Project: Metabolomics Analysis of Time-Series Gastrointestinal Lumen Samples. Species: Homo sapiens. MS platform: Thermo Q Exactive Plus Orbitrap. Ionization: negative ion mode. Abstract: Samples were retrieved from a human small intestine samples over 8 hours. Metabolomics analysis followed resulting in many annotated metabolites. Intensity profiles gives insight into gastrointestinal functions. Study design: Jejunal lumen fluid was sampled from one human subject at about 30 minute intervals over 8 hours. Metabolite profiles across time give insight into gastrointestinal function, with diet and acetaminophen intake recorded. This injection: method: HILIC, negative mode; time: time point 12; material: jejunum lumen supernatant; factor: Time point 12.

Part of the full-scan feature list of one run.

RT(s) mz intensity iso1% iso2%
187 246.037 8.5e4 - -
187 134.059 1.6e5 10 -
188 112.984 3.8e5 - -
188 103.038 1.5e5 - -
188 101.932 2.8e5 - -
188 196.060 7.7e4 - -
188 169.049 1.3e5 - -
188 181.060 1.4e5 - -
188 144.065 9.0e4 - -
189 101.932 2.7e5 - -
189 188.091 9.9e4 - -
190 116.919 1.5e5 - -
190 465.321 8.8e4 - -
190 103.038 1.6e5 - -
190 112.984 3.8e5 - -
191 103.038 1.6e5 6 -
191 135.009 7.8e4 - -
192 112.984 3.9e5 3 -
192 116.927 3.3e5 - -
192 356.043 1.3e5 - -
192 153.867 1.1e5 - -
192 144.922 6.2e5 - -
193 89.023 3.4e5 - -
194 190.053 6.1e5 - -
194 112.984 3.8e5 - -
195 144.922 6.1e5 - -
195 132.866 3.2e5 - -
196 264.087 4.9e5 14 -
196 230.996 4.2e5 - -
196 471.241 2.9e5 31 -
196 134.893 1.7e5 - -
196 490.316 1.1e5 32 -
196 241.118 8.7e4 - -
197 103.038 1.5e5 - -
197 116.919 1.5e5 - -
197 112.984 4.2e5 - -
197 61.987 4.1e5 - -
197 183.065 1.6e5 12 -
199 61.987 4.0e5 - -
199 101.932 2.5e5 - -
199 96.958 1.1e5 - -
199 194.044 2.4e5 - -
199 273.072 2.3e5 - -
200 132.866 3.3e5 - -
200 103.038 1.6e5 - -
200 233.066 1.2e5 12 -
200 112.984 4.1e5 - -
200 116.927 3.4e5 - -
200 227.066 2.1e5 - -
200 263.043 1.9e5 13 34
201 240.138 1.6e5 - -
201 101.932 2.6e5 - -
202 112.984 3.9e5 - -
202 98.938 1.1e5 - -
202 140.984 9.7e4 - -
202 89.023 3.2e5 - -
203 152.034 2.9e5 - -
203 153.040 2.9e5 - -
203 258.521 7.7e4 - -
204 258.019 3.3e5 - -
204 116.927 3.3e5 - -
204 101.023 1.6e5 - -
204 152.034 3.4e5 8 -
204 103.038 1.3e5 - -
204 553.101 8.3e4 - -
204 85.003 8.5e4 - -
205 101.932 2.5e5 - -
206 112.984 3.7e5 - -
206 129.018 1.8e5 - -
206 134.893 1.5e5 - -
207 143.033 1.9e5 - -
207 317.113 1.5e5 - -
207 85.028 1.2e5 - -
208 98.938 1.1e5 - -
208 116.927 3.3e5 - -
208 132.866 3.1e5 - -
208 101.932 2.6e5 - -
208 170.044 1.0e5 - -
208 112.984 3.8e5 - -
208 129.018 2.5e5 8 -
209 85.028 1.1e5 - -
209 116.919 1.4e5 - -
209 462.321 1.6e5 30 -
209 188.091 8.5e4 - -
210 144.922 6.1e5 - -
210 134.893 1.5e5 - -
210 568.293 8.4e4 - -
210 280.123 7.6e4 - -
210 101.932 2.7e5 - -
210 299.053 2.3e5 - -
210 96.958 1.1e5 - -
211 85.003 9.2e4 - -
211 116.927 3.2e5 - -
211 89.023 3.5e5 - -
211 103.038 1.3e5 - -
211 173.044 1.0e5 10 -
212 313.069 3.4e5 12 32
212 253.001 9.1e4 - -
212 211.060 8.0e4 - -
213 112.984 3.9e5 - -
214 218.102 4.7e5 10 -
214 116.927 3.0e5 - -
214 116.919 1.4e5 - -
214 98.938 1.1e5 - -
215 89.023 3.1e5 - -
215 61.987 3.0e5 - -
215 101.932 2.7e5 - -
215 132.866 2.9e5 - -
216 84.007 1.9e5 - -
216 101.932 2.5e5 - -
217 132.866 2.8e5 - -
217 101.932 2.7e5 - -
217 116.919 1.2e5 - -
217 257.066 1.1e5 - -
217 85.003 8.9e4 - -
218 482.266 3.2e5 - -
218 484.262 9.8e4 - -
218 466.324 1.0e5 20 -
219 89.023 3.0e5 - -
219 243.134 1.2e5 15 -
219 98.938 1.1e5 - -
219 144.922 6.0e5 - -
219 84.007 1.2e5 - -
219 101.932 2.7e5 - -
220 465.320 3.4e5 - -
220 116.919 1.2e5 - -
220 483.269 9.0e4 - -
220 116.927 2.6e5 - -
220 132.866 2.6e5 - -
221 89.023 3.0e5 - -
221 183.065 7.6e4 8 -
221 89.023 3.4e5 - -
221 101.932 2.6e5 - -
222 144.922 5.7e5 - -
222 84.007 1.9e5 - -
222 140.984 8.6e4 - -
222 132.866 2.5e5 - -
222 133.049 8.4e4 - -
223 96.958 9.7e4 - -
223 84.007 1.7e5 - -
223 85.003 9.6e4 - -
224 173.044 1.0e5 - -
224 197.044 1.6e5 - -
225 101.932 2.3e5 - -
225 116.919 1.2e5 - -
225 112.984 3.3e5 - -
225 222.991 1.3e5 - -
225 89.023 2.8e5 - -
225 75.007 1.0e5 - -
226 133.049 3.6e5 6 -
227 144.922 5.3e5 - -
227 132.866 2.2e5 - -
227 137.034 1.6e5 8 -
227 84.008 1.5e5 - -
227 509.285 1.1e5 39 -
227 499.272 1.0e5 - -
227 132.866 2.3e5 - -
228 116.919 1.2e5 - -
228 65.013 2.2e5 - -
228 112.984 3.4e5 - -
228 116.919 1.2e5 - -
228 103.038 7.7e4 - -
229 144.922 5.2e5 - -
229 514.276 8.4e4 - -
229 893.588 1.3e5 52 -
229 111.572 1.3e5 - -
229 140.984 7.8e4 - -
229 112.984 3.3e5 - -
230 101.932 2.2e5 - -
230 89.023 3.2e5 - -
230 132.866 2.3e5 - -
230 101.932 2.3e5 - -
230 98.938 9.9e4 - -
231 144.922 5.1e5 - -
231 89.023 3.5e5 - -
232 61.987 2.0e5 - -
232 257.066 1.4e5 14 -
233 140.008 7.7e4 - -
233 89.023 3.1e5 - -
234 112.984 3.4e5 - -
234 116.927 2.6e5 - -
234 140.009 1.1e5 - -
234 103.038 7.9e4 - -
234 89.023 3.2e5 - -
235 351.180 1.3e5 - -
235 116.927 2.6e5 - -
235 101.932 2.5e5 - -
235 144.922 6.0e5 - -
235 89.023 3.6e5 - -
236 140.009 2.0e5 - -
236 484.127 1.8e5 27 -
236 98.938 1.1e5 - -
237 140.009 2.1e5 - -
237 253.071 1.0e5 - -
238 236.055 2.0e5 - -
238 168.029 4.9e5 9 -
238 101.932 2.9e5 - -
238 116.024 1.1e5 - -
238 96.958 1.0e5 - -
238 65.013 3.2e5 - -
238 84.007 1.6e5 - -
238 85.003 1.1e5 - -
239 89.023 3.2e5 - -
239 140.009 2.3e5 - -
240 197.067 1.1e5 - -
240 112.984 4.1e5 - -
240 134.893 1.6e5 - -
240 98.938 1.2e5 - -
242 116.927 3.3e5 - -
242 98.938 1.2e5 - -
242 117.018 3.5e5 - -
242 465.320 2.8e5 30 7
243 101.932 2.9e5 - -
243 122.023 9.8e4 11 -
243 112.984 4.4e5 - -
244 89.023 3.3e5 - -
244 116.927 3.3e5 - -
244 101.932 2.8e5 - -
244 132.866 2.7e5 - -
245 98.938 1.2e5 - -
245 325.183 1.8e5 - -
245 134.893 1.7e5 - -
245 220.060 1.2e5 - -
245 239.055 9.1e4 - -
246 99.007 1.2e5 - -
247 112.984 4.7e5 - -
247 101.932 2.9e5 - -
247 73.028 1.9e5 - -
247 99.007 1.3e5 - -
247 155.033 9.8e4 - -
247 84.007 1.2e5 - -
248 311.168 2.1e5 - -
248 274.059 1.5e5 12 -
248 297.152 8.4e4 27 -
249 98.938 1.1e5 - -
249 84.007 1.5e5 - -
250 89.023 3.8e5 - -
250 309.082 8.5e4 - -
250 99.924 8.2e4 - -
250 61.987 3.6e5 - -
250 132.866 2.7e5 - -
250 121.028 7.6e4 - -
250 116.927 3.4e5 - -
250 169.049 1.7e5 - -
250 112.984 4.8e5 - -
250 134.893 1.6e5 - -
252 116.927 3.3e5 - -
252 132.866 2.8e5 - -
252 101.932 2.7e5 - -
252 98.938 1.1e5 - -
252 89.023 3.1e5 - -
253 112.984 4.6e5 - -
253 89.023 3.4e5 - -
254 116.927 3.2e5 - -
254 144.922 6.3e5 - -
254 240.033 1.7e5 13 6
255 84.007 1.3e5 - -
255 144.922 5.9e5 - -
255 85.003 7.8e4 - -
256 134.893 1.7e5 - -
256 132.866 3.2e5 - -
256 165.018 1.5e5 - -
257 89.023 3.9e5 - -
257 134.893 1.7e5 - -
257 61.987 3.9e5 - -
257 121.028 8.7e4 - -
259 112.984 4.2e5 - -
259 71.012 9.0e4 - -
259 101.932 2.4e5 - -
259 112.984 4.2e5 - -
260 84.007 1.2e5 - -
260 116.927 2.9e5 - -
260 116.919 1.2e5 - -
260 149.044 1.6e5 - -
260 185.021 1.5e5 7 38
260 131.033 1.1e5 - -
260 89.023 5.1e5 - -
260 113.023 1.3e5 9 -
260 71.012 1.0e5 - -
261 112.984 4.2e5 - -
261 101.932 2.3e5 - -
261 112.984 4.2e5 - -
261 484.127 1.7e5 27 -
261 257.818 9.2e4 - -
262 255.113 3.7e5 16 -
262 134.893 1.8e5 - -
262 113.023 1.2e5 - -
262 160.840 9.2e4 - -
262 255.821 9.2e4 - -
262 162.838 8.3e4 - -
262 485.288 8.0e4 15 -
263 134.893 1.6e5 - -
263 197.044 1.3e5 11 -
263 89.023 4.6e5 - -
264 499.272 9.7e4 28 -
264 197.030 1.0e5 12 -
265 199.804 9.0e4 - -
265 243.076 6.0e5 14 -
265 112.984 4.2e5 - -
265 197.807 2.0e5 - -
265 195.809 1.6e5 - -
265 283.108 1.4e5 19 -
265 140.984 1.3e5 - -
265 423.251 8.7e4 - -
266 132.866 3.7e5 - -
266 484.284 2.1e5 - -
266 511.301 1.5e5 33 8
267 112.984 3.8e5 - -
267 210.087 1.6e5 - -
267 480.277 1.3e5 - -
267 224.067 1.2e5 - -
267 89.023 4.7e5 - -
267 144.922 4.2e5 - -
268 515.303 1.4e5 25 -
269 238.076 5.0e5 26 -
269 102.054 8.9e4 - -
269 132.866 4.4e5 - -
269 112.984 3.7e5 - -
269 258.047 1.8e5 8 -
270 644.365 3.8e5 38 -
270 116.024 1.2e5 - -
270 309.044 9.0e4 - -
270 89.023 4.4e5 - -
270 196.048 1.8e5 - -
270 84.007 1.0e5 - -
270 381.985 2.1e5 23 -
270 78.917 1.8e5 - -
271 112.984 3.4e5 - -
271 178.814 2.9e5 - -
271 180.811 1.4e5 - -
271 213.783 1.3e5 - -
271 75.007 1.2e5 - -
271 215.780 8.2e4 - -
271 176.816 2.0e5 - -
271 531.298 1.3e5 31 -
272 112.984 3.4e5 - -
272 65.013 2.1e5 - -
272 257.733 1.9e5 - -
272 255.735 8.3e4 - -
272 259.730 1.8e5 - -
272 241.757 1.2e5 - -
272 112.076 9.8e4 - -
272 261.728 8.0e4 - -
272 285.707 1.3e5 - -
272 287.704 1.2e5 - -
273 89.023 4.5e5 - -
273 199.814 8.4e4 - -
273 144.922 3.3e5 - -
274 301.682 4.5e5 - -
274 331.654 1.9e5 - -
274 180.841 5.6e5 - -
274 178.843 5.4e5 - -
274 220.766 4.7e5 - -
274 162.839 3.0e5 - -
274 305.678 2.7e5 - -
274 375.603 2.3e5 - -
274 296.685 2.1e5 - -
274 329.656 1.8e5 - -
274 177.868 1.4e5 - -
274 126.921 1.3e5 - -
274 184.821 1.3e5 - -
274 180.826 1.2e5 - -
274 203.902 1.0e5 - -
274 124.923 1.0e5 - -
274 245.762 1.0e5 - -
274 175.870 7.9e4 - -
274 389.667 7.8e4 - -
274 226.034 7.6e4 - -
275 160.841 6.2e5 - -
275 158.843 3.3e5 - -
275 182.823 2.6e5 - -
275 243.764 2.5e5 - -
275 65.013 2.3e5 - -
275 205.900 2.1e5 - -
275 294.687 2.1e5 - -
275 265.851 1.7e5 12 102
275 373.605 1.5e5 - -
275 101.932 1.5e5 - -
275 377.601 1.5e5 - -
275 241.766 1.2e5 - -
275 207.898 1.1e5 - -
275 333.652 1.1e5 - -
275 327.093 1.0e5 7 -
275 347.715 7.6e4 - -
275 303.680 5.2e5 - -
275 299.684 1.5e5 - -
275 298.684 1.0e5 - -
275 391.665 8.2e4 - -
275 239.084 7.6e4 22 -
277 226.760 2.3e5 - -
277 351.092 1.8e5 13 -
277 250.738 1.2e5 - -
277 112.984 3.4e5 - -
277 492.331 2.5e5 36 7
277 116.927 2.3e5 - -
277 65.013 2.0e5 - -
277 245.066 9.3e4 21 -
278 140.984 8.2e4 - -
278 241.757 1.1e5 - -
278 132.866 1.1e5 - -
